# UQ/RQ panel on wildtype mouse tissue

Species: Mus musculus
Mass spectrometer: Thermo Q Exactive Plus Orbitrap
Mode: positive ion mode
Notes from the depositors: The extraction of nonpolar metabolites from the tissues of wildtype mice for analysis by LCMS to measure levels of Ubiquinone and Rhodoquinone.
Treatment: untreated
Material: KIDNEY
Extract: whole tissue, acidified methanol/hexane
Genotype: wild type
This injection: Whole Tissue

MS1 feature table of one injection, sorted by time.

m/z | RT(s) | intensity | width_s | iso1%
839.529 | 69 | 2.4e4 | 3 | -
747.572 | 69 | 1.9e4 | 2 | -
720.548 | 69 | 5.4e4 | 67 | -
787.621 | 69 | 3.2e4 | 1 | -
785.600 | 69 | 2.8e4 | 3 | -
864.590 | 70 | 1.8e4 | 3 | -
680.474 | 70 | 2.3e4 | 2 | -
942.484 | 70 | 2.0e4 | 13 | -
850.491 | 70 | 1.9e4 | 1 | -
841.555 | 71 | 1.7e4 | 13 | -
854.572 | 71 | 4.2e4 | 52 | -
886.548 | 71 | 2.0e4 | 14 | -
853.513 | 71 | 3.9e4 | 28 | -
787.613 | 71 | 3.4e4 | 2 | -
758.237 | 71 | 2.1e4 | 2 | -
868.477 | 71 | 6.9e4 | 66 | -
815.713 | 71 | 6.8e4 | 85 | -
880.584 | 71 | 1.9e4 | 3 | -
863.582 | 71 | 1.8e4 | 4 | -
880.605 | 71 | 2.5e4 | 5 | -
736.580 | 72 | 2.3e4 | 10 | -
829.551 | 72 | 2.9e4 | 45 | -
864.610 | 72 | 2.6e4 | 2 | -
824.474 | 72 | 2.4e4 | 21 | -
769.447 | 72 | 6.3e4 | 2 | -
787.621 | 72 | 3.2e4 | 2 | -
857.527 | 72 | 2.3e4 | 5 | -
747.578 | 73 | 2.4e4 | 2 | -
785.613 | 73 | 2.1e4 | 2 | -
769.332 | 73 | 3.6e4 | 5 | -
874.481 | 73 | 2.3e4 | 2 | -
890.587 | 74 | 2.1e4 | 3 | -
839.529 | 74 | 2.0e4 | 3 | -
839.545 | 74 | 1.9e4 | 3 | -
870.487 | 74 | 1.9e4 | 13 | 44
864.592 | 74 | 1.8e4 | 3 | -
823.474 | 74 | 2.7e4 | 31 | -
874.488 | 75 | 2.4e4 | 3 | -
758.236 | 75 | 2.4e4 | 3 | -
769.446 | 75 | 6.7e4 | 4 | -
768.789 | 75 | 3.6e4 | 2 | -
747.580 | 75 | 2.6e4 | 10 | -
762.547 | 76 | 4.6e4 | 2 | -
805.563 | 76 | 3.6e4 | 81 | -
787.613 | 76 | 4.1e4 | 18 | -
820.609 | 76 | 2.8e4 | 4 | -
857.528 | 76 | 2.6e4 | 15 | -
858.516 | 76 | 4.0e4 | 3 | -
781.568 | 77 | 2.8e4 | 42 | -
839.546 | 77 | 2.2e4 | 3 | -
755.549 | 77 | 2.7e4 | 16 | -
876.521 | 77 | 2.4e4 | 10 | -
722.510 | 77 | 2.2e4 | 41 | -
813.672 | 77 | 1.8e4 | 2 | -
864.592 | 77 | 2.3e4 | 1 | 60
762.538 | 78 | 4.9e4 | 1 | -
768.930 | 78 | 2.7e4 | 19 | -
880.587 | 78 | 2.6e4 | 4 | -
874.494 | 78 | 2.2e4 | 2 | -
820.594 | 78 | 2.5e4 | 2 | -
824.478 | 79 | 2.2e4 | 23 | -
839.524 | 79 | 2.1e4 | 2 | -
925.512 | 79 | 2.8e4 | 10 | -
785.522 | 79 | 1.9e4 | 2 | -
769.332 | 79 | 3.9e4 | 3 | -
820.611 | 79 | 2.4e4 | 1 | -
880.606 | 79 | 2.1e4 | 2 | -
874.484 | 79 | 2.2e4 | 5 | -
930.602 | 79 | 1.7e4 | 23 | -
815.530 | 81 | 5.3e4 | 1 | -
841.542 | 81 | 1.7e4 | 1 | -
758.230 | 81 | 3.0e4 | 1 | -
736.582 | 81 | 2.7e4 | 17 | -
781.572 | 81 | 2.6e4 | 2 | -
860.516 | 81 | 1.7e4 | 2 | -
885.545 | 81 | 3.0e4 | 63 | -
840.541 | 81 | 3.3e4 | 40 | -
625.517 | 81 | 3.3e4 | 21 | -
815.535 | 82 | 5.6e4 | 8 | -
762.548 | 82 | 4.4e4 | 5 | -
756.560 | 82 | 2.6e4 | 9 | -
787.605 | 82 | 3.8e4 | 2 | -
768.180 | 82 | 3.0e4 | 51 | -
839.527 | 82 | 2.3e4 | 1 | -
855.573 | 82 | 2.2e4 | 8 | -
856.525 | 82 | 4.6e4 | 27 | -
858.518 | 82 | 4.1e4 | 5 | -
769.267 | 83 | 4.0e4 | 52 | -
817.589 | 83 | 2.7e4 | 16 | -
876.520 | 83 | 2.5e4 | 1 | -
820.614 | 83 | 2.4e4 | 6 | -
785.604 | 84 | 2.9e4 | 8 | -
823.472 | 84 | 2.7e4 | 6 | -
730.563 | 84 | 2.7e4 | 2 | -
876.533 | 84 | 2.5e4 | 1 | -
785.524 | 84 | 2.0e4 | 2 | -
758.237 | 84 | 2.5e4 | 2 | -
902.573 | 84 | 1.8e4 | 14 | -
876.517 | 85 | 2.4e4 | 2 | -
850.502 | 85 | 1.7e4 | 7 | -
858.530 | 85 | 4.2e4 | 2 | -
759.225 | 85 | 1.9e4 | 4 | -
880.584 | 85 | 2.0e4 | 4 | -
785.611 | 85 | 2.9e4 | 3 | -
769.332 | 86 | 3.7e4 | 2 | -
874.495 | 86 | 2.1e4 | 3 | -
672.523 | 86 | 1.9e4 | 4 | -
758.237 | 87 | 2.4e4 | 1 | -
832.245 | 87 | 2.2e4 | 62 | -
747.575 | 87 | 2.1e4 | 3 | -
820.603 | 87 | 2.3e4 | 1 | -
785.619 | 88 | 2.0e4 | 1 | -
820.613 | 88 | 2.6e4 | 2 | -
824.471 | 88 | 2.3e4 | 1 | -
765.547 | 88 | 2.2e4 | 2 | -
762.543 | 88 | 3.7e4 | 2 | -
858.527 | 88 | 3.6e4 | 2 | -
913.575 | 88 | 1.7e4 | 22 | -
817.586 | 89 | 2.4e4 | 8 | -
768.930 | 89 | 2.7e4 | 28 | -
813.672 | 89 | 1.7e4 | 1 | -
880.606 | 89 | 2.1e4 | 3 | -
865.593 | 89 | 1.8e4 | 24 | -
762.571 | 90 | 3.4e4 | 1 | -
929.778 | 90 | 2.2e4 | 65 | -
769.446 | 90 | 6.6e4 | 23 | -
856.523 | 90 | 4.2e4 | 22 | -
823.476 | 90 | 2.7e4 | 6 | -
839.547 | 90 | 2.2e4 | 5 | -
874.482 | 90 | 2.2e4 | 2 | -
809.583 | 90 | 6.0e4 | 1 | -
884.533 | 90 | 3.7e4 | 59 | -
857.529 | 91 | 2.5e4 | 13 | -
765.540 | 91 | 2.4e4 | 14 | -
870.488 | 91 | 1.8e4 | 12 | -
813.672 | 91 | 1.8e4 | 1 | -
787.613 | 91 | 3.9e4 | 22 | -
880.583 | 91 | 2.0e4 | 2 | -
758.237 | 91 | 2.3e4 | 2 | -
839.528 | 91 | 2.2e4 | 2 | -
883.532 | 92 | 1.9e4 | 13 | -
763.458 | 92 | 1.8e4 | 3 | -
874.482 | 93 | 2.0e4 | 2 | -
820.594 | 93 | 2.5e4 | 5 | -
762.571 | 93 | 3.4e4 | 1 | -
785.611 | 93 | 2.9e4 | 7 | -
747.569 | 93 | 2.1e4 | 3 | -
625.516 | 94 | 2.9e4 | 49 | -
758.224 | 94 | 3.0e4 | 14 | -
880.601 | 94 | 2.2e4 | 3 | -
833.593 | 95 | 2.4e4 | 6 | -
732.547 | 95 | 4.5e4 | 14 | -
817.586 | 95 | 2.3e4 | 2 | -
736.585 | 95 | 2.7e4 | 6 | -
747.571 | 95 | 1.9e4 | 2 | -
860.519 | 96 | 2.4e4 | 4 | -
785.625 | 96 | 2.2e4 | 2 | -
817.589 | 96 | 2.4e4 | 3 | -
747.587 | 96 | 2.1e4 | 2 | -
758.236 | 96 | 2.5e4 | 2 | -
876.524 | 97 | 2.2e4 | 12 | -
785.524 | 97 | 2.0e4 | 7 | -
769.332 | 97 | 2.8e4 | 1 | -
785.602 | 97 | 2.8e4 | 2 | -
617.181 | 97 | 3.9e4 | 8 | -
929.589 | 98 | 2.5e4 | 4 | -
820.591 | 98 | 2.3e4 | 1 | -
815.532 | 98 | 3.7e4 | 2 | -
826.490 | 98 | 1.8e4 | 3 | -
814.649 | 99 | 2.9e4 | 2 | -
933.541 | 99 | 2.2e4 | 29 | -
874.490 | 99 | 2.3e4 | 7 | -
758.234 | 99 | 2.2e4 | 2 | -
820.617 | 99 | 2.1e4 | 2 | -
813.674 | 100 | 2.0e4 | 5 | -
657.205 | 100 | 1.8e4 | 6 | -
855.574 | 100 | 1.8e4 | 1 | -
859.530 | 100 | 3.9e4 | 10 | -
874.494 | 100 | 2.4e4 | 2 | -
762.575 | 100 | 3.2e4 | 5 | -
880.605 | 100 | 1.9e4 | 2 | -
878.572 | 100 | 1.7e4 | 1 | -
785.610 | 100 | 2.3e4 | 4 | -
823.481 | 101 | 2.0e4 | 8 | -
815.543 | 101 | 3.9e4 | 2 | -
802.566 | 101 | 1.9e4 | 6 | -
861.559 | 101 | 2.4e4 | 1 | -
855.557 | 101 | 1.8e4 | 4 | -
841.543 | 101 | 1.8e4 | 2 | -
829.538 | 101 | 1.8e4 | 3 | -
842.489 | 101 | 1.8e4 | 4 | -
823.476 | 101 | 2.4e4 | 14 | -
861.548 | 101 | 2.6e4 | 6 | -
921.491 | 102 | 1.8e4 | 4 | -
858.511 | 102 | 5.6e4 | 9 | 72
845.540 | 102 | 2.6e4 | 7 | -
942.484 | 102 | 1.8e4 | 16 | -
860.525 | 102 | 4.3e4 | 9 | -
769.849 | 102 | 2.8e4 | 3 | -
927.518 | 102 | 1.8e4 | 6 | -
